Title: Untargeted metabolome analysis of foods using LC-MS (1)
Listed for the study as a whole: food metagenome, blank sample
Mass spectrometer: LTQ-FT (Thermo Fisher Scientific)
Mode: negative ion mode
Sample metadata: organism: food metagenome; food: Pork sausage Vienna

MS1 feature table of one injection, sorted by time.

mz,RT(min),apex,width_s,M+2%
603.095,19.31,2.9e3,14,-
379.083,19.35,1.6e4,182,-
769.178,19.35,4.4e3,31,-
488.162,19.35,2.6e3,37,-
607.126,19.39,6.1e3,31,-
864.248,19.39,5.7e3,39,-
719.202,19.39,5.3e3,35,-
779.207,19.39,4.5e3,33,-
597.097,19.39,3.9e3,14,-
1187.351,19.39,3.3e3,31,-
602.142,19.39,2.9e3,9,-
341.109,19.43,2.1e4,13,-
439.086,19.43,1.2e4,20,-
702.195,19.43,1.1e4,35,-
617.155,19.43,7.5e3,33,-
820.231,19.43,5.5e3,9,-
881.256,19.43,4.4e3,11,-
445.073,19.43,3.2e3,18,-
499.128,19.43,2.9e3,9,-
989.321,19.43,2.8e3,14,-
412.079,19.47,1.0e4,13,-
627.156,19.47,8.7e3,9,-
473.146,19.47,6.8e3,9,-
812.268,19.47,2.9e3,14,-
425.130,19.47,2.8e3,27,-
591.179,19.50,2.1e4,15,-
282.084,19.50,1.9e4,6,-
306.077,19.50,9.4e3,18,-
733.183,19.50,7.7e3,11,-
704.190,19.50,3.7e3,31,-
272.089,19.50,2.7e3,11,-
697.207,19.54,3.1e4,15,-
379.087,19.54,1.7e4,22,-
335.061,19.54,1.4e4,22,-
608.124,19.54,7.7e3,13,-
677.177,19.54,7.4e3,13,-
680.161,19.54,7.0e3,8,-
667.148,19.54,6.2e3,31,-
387.033,19.54,4.8e3,24,-
645.166,19.57,1.9e4,26,38
325.032,19.57,1.4e4,24,-
926.260,19.57,1.3e4,11,-
318.061,19.57,1.2e4,13,-
648.142,19.57,9.2e3,17,-
640.197,19.57,8.8e3,15,-
804.211,19.57,7.8e3,13,-
327.029,19.57,6.1e3,13,-
424.945,19.57,6.0e3,24,-
394.591,19.57,5.3e3,17,-
624.200,19.57,3.4e3,15,-
596.171,19.61,2.4e4,11,-
1145.354,19.61,1.7e4,13,-
625.124,19.61,1.6e4,19,-
615.095,19.61,1.4e4,24,-
615.121,19.61,1.3e4,22,-
268.071,19.61,1.2e4,15,-
965.288,19.61,1.2e4,15,-
1354.019,19.61,1.1e4,15,-
598.150,19.61,1.0e4,15,-
841.134,19.61,1.0e4,17,-
613.785,19.61,9.5e3,19,-
690.506,19.61,9.1e3,15,-
1072.283,19.61,8.3e3,13,-
414.127,19.61,7.8e3,20,-
761.260,19.61,7.2e3,17,-
1061.307,19.61,7.1e3,17,-
1167.337,19.61,7.1e3,15,-
935.230,19.61,7.0e3,22,-
883.176,19.61,6.7e3,13,-
481.781,19.61,6.5e3,22,-
358.109,19.61,5.8e3,22,-
749.429,19.61,5.3e3,17,-
517.348,19.61,5.2e3,20,-
842.118,19.61,5.2e3,20,-
493.180,19.61,5.1e3,22,-
611.609,19.61,5.0e3,20,-
795.184,19.61,4.9e3,19,-
1054.337,19.61,4.8e3,8,-
837.218,19.61,4.7e3,15,-
572.147,19.61,4.3e3,13,-
752.566,19.61,4.2e3,20,-
704.191,19.61,4.1e3,138,-
536.130,19.61,4.1e3,17,-
559.113,19.61,3.9e3,13,-
357.069,19.61,3.7e3,13,-
342.112,19.61,3.0e3,42,-
572.209,19.61,3.0e3,15,-
502.205,19.61,2.7e3,22,-
964.837,19.64,3.2e4,17,-
962.256,19.64,2.9e4,17,-
843.105,19.64,2.8e4,20,-
562.956,19.64,2.7e4,17,-
614.745,19.64,2.6e4,17,-
1375.379,19.64,2.6e4,11,27
313.079,19.64,2.5e4,17,-
517.720,19.64,2.5e4,17,-
750.211,19.64,2.5e4,17,-
967.431,19.64,2.4e4,17,-
1120.626,19.64,2.4e4,15,-
959.688,19.64,2.2e4,17,-
